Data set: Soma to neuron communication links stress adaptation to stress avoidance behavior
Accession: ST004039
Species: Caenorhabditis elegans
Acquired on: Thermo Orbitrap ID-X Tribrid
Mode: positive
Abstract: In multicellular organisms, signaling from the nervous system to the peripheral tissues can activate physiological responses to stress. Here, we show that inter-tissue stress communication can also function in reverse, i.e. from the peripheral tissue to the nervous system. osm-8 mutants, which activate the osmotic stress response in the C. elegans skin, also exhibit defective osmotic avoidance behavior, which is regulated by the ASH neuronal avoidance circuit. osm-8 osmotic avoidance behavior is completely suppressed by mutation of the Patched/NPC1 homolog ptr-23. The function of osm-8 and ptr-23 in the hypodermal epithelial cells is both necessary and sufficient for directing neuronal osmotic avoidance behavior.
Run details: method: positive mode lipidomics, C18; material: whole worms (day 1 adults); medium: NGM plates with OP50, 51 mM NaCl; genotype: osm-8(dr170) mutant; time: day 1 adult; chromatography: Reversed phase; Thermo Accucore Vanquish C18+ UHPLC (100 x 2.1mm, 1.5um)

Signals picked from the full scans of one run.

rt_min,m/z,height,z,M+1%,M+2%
9.62,512.4671,3.4e5,1,27,-
9.65,840.6217,9.3e5,1,55,15
9.65,703.5746,7.8e5,1,43,12
9.65,811.5588,1.4e5,-,-,-
9.70,742.5606,9.6e5,1,38,-
9.70,802.6064,5.0e5,1,51,14
9.70,787.6184,3.9e5,1,43,-
9.70,764.5426,3.7e5,1,47,-
9.70,758.5809,2.5e5,-,-,-
9.70,785.6026,2.4e5,1,46,-
9.70,1486.1068,2.1e5,1,114,-
9.70,569.5404,9.8e4,-,-,-
9.72,816.5506,8.5e5,-,-,-
9.72,766.5352,8.4e5,1,36,-
9.72,852.6217,5.9e5,1,62,18
9.72,368.3885,5.3e5,1,31,-
9.72,814.5584,1.9e5,1,62,-
9.77,421.2625,1.0e5,-,-,-
9.80,629.4564,5.6e5,1,42,-
9.80,399.3369,2.9e5,1,41,-
9.80,740.5193,2.0e5,1,48,-
9.80,716.5624,1.6e5,1,41,-
9.80,754.5380,1.5e5,1,56,-
9.80,674.5142,1.4e5,-,-,-
9.83,714.5066,8.0e5,1,40,10
9.83,820.5849,5.9e5,1,54,15
9.83,676.4908,4.5e5,1,38,-
9.83,336.2380,1.2e5,-,-,-
9.83,687.5094,9.9e4,-,-,-
9.85,408.2590,3.9e5,1,22,-
9.85,352.2329,2.8e5,-,-,-
9.85,890.6376,2.0e5,1,57,-
9.85,304.2118,1.3e5,-,-,-
9.85,774.5274,9.6e4,-,-,-
9.88,392.2642,3.0e5,1,17,-
9.88,460.2904,2.0e5,-,-,-
9.88,791.5551,1.5e5,-,-,-
9.88,368.2278,1.3e5,-,-,-
9.88,816.5748,1.3e5,-,-,-
9.90,792.5536,7.8e5,1,49,-
9.90,854.5663,6.4e5,1,54,16
9.90,390.2485,4.1e5,-,-,-
9.90,422.2747,2.0e5,-,-,-
9.90,814.5352,1.1e5,-,-,-
9.93,698.4988,8.5e5,1,49,16
9.93,739.5262,5.5e5,1,45,-
9.93,553.8948,2.2e5,2,55,-
9.93,768.5771,1.6e5,-,-,-
9.93,1106.7824,1.6e5,1,75,-
9.93,916.5904,1.5e5,-,-,-
9.93,410.2747,1.0e5,-,-,-
9.95,434.2747,2.5e5,-,-,-
9.95,478.3889,1.9e5,-,-,-
9.95,323.1464,1.1e5,-,-,-
9.98,688.4909,4.0e5,1,40,-
9.98,448.2904,3.9e5,1,24,-
9.98,413.2660,3.2e5,-,-,-
9.98,348.2380,2.8e5,1,16,-
9.98,378.2485,2.1e5,-,-,-
9.98,438.2696,1.7e5,-,-,-
9.98,466.3009,1.5e5,-,-,-
9.98,790.5376,1.5e5,-,-,-
9.98,294.1910,1.5e5,-,-,-
9.98,329.1569,1.2e5,-,-,-
9.98,464.3214,1.1e5,-,-,-
9.98,308.2067,1.0e5,-,-,-
9.98,458.2747,9.8e4,-,-,-
10.00,478.3008,2.3e5,-,-,-
10.00,640.5875,2.1e5,1,41,-
10.00,446.2747,2.1e5,-,-,-
10.00,506.3322,1.8e5,-,-,-
10.03,726.5068,8.8e5,1,54,13
10.05,703.5746,4.3e5,1,42,-
10.05,760.4883,4.0e5,1,42,-
10.05,1476.0064,2.6e5,1,88,42
10.08,802.6064,7.9e5,1,50,13
10.08,767.5360,4.9e5,-,-,-
10.08,841.5696,4.5e5,1,46,19
10.08,1488.1004,3.4e5,1,81,45
10.08,1482.0529,3.2e5,1,90,-
10.08,775.5595,1.0e5,-,-,-
10.10,782.5080,1.1e5,-,-,-
10.10,444.2590,1.0e5,-,-,-
10.13,840.6219,1.0e6,1,51,13
10.16,786.5039,6.2e5,1,53,-
10.16,427.2512,5.6e5,1,23,17
10.16,604.3698,5.4e5,1,44,-
10.16,778.5589,4.0e5,1,39,-
10.16,587.3433,4.0e5,1,35,-
10.16,730.5377,1.6e5,-,-,-
10.16,632.4010,1.5e5,-,-,-
10.18,735.6009,3.3e5,1,43,-
10.18,569.3329,1.5e5,-,-,-
10.18,609.3250,1.2e5,-,-,-
10.23,852.6217,1.0e6,1,55,15
10.23,743.5562,1.2e5,-,-,-
10.26,828.6220,4.3e5,1,55,-
10.26,794.5205,1.8e5,-,-,-
10.28,752.5222,8.7e5,1,56,-
10.28,792.5511,7.2e5,1,49,-
